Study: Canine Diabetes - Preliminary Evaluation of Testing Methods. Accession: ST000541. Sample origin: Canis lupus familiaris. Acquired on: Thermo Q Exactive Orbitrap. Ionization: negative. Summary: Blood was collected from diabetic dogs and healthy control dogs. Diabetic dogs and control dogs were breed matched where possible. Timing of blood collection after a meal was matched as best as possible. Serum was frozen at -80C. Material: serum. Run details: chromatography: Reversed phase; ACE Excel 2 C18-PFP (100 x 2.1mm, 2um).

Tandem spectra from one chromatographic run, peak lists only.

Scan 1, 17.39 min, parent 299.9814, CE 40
large: 50.840; 64.778; 67.614; 81.564; 92.084; 196.412; 196.721; 232.647.

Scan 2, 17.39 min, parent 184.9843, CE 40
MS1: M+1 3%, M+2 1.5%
large: 118.993; 184.984. small: 84.997; 156.995; 162.818.

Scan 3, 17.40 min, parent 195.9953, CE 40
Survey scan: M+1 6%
large: 51.699; 59.067; 59.431; 92.085; 103.829; 127.521; 154.932.

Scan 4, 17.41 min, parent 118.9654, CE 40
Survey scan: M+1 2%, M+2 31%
large: 72.972; 118.966. small: 59.966; 105.989; 106.105.

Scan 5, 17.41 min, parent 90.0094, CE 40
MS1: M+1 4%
large: 90.009. small: 62.003.

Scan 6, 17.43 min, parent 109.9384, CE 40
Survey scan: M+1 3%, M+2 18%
large: 109.938. small: 50.387; 61.510; 68.547; 92.449; 97.907.

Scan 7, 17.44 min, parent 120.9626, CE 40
large: 74.969; 93.021; 120.963. small: 64.891; 92.082; 118.036.

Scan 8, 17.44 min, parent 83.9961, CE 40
large: 53.299; 65.706; 66.562; 66.690; 69.877.

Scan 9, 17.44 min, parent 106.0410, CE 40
large: 51.471; 58.262; 62.415; 65.998; 66.469; 71.181; 84.438; 85.347; 97.276.

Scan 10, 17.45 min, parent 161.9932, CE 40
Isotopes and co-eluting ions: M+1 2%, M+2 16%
large: 51.074; 71.680; 113.992; 161.994.

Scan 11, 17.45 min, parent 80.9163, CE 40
large: 80.916. small: 51.135; 59.273; 61.397.

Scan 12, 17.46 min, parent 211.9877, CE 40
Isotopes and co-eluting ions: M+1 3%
large: 52.932; 55.887; 167.615; 179.695; 191.553.

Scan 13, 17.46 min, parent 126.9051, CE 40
large: 51.582; 51.702; 55.301; 57.342; 66.188; 75.502; 81.846; 91.555; 107.546; 126.905.

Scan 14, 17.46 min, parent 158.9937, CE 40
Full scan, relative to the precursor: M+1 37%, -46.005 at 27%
large: 63.954; 83.768; 122.699.

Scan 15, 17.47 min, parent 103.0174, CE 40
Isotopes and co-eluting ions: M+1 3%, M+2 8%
large: 50.003; 76.006; 92.086; 103.017.

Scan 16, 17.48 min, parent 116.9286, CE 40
large: 50.067; 89.014; 90.010; 116.928.

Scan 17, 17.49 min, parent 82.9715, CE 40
large: 82.961; 83.025.

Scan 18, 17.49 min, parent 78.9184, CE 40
large: 78.919. small: 64.006; 74.301.

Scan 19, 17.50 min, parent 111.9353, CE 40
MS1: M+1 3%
large: 61.968; 89.752; 92.085; 96.254; 97.832; 109.756; 111.935.

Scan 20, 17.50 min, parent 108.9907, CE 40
large: 50.380; 84.994; 96.802; 108.990.
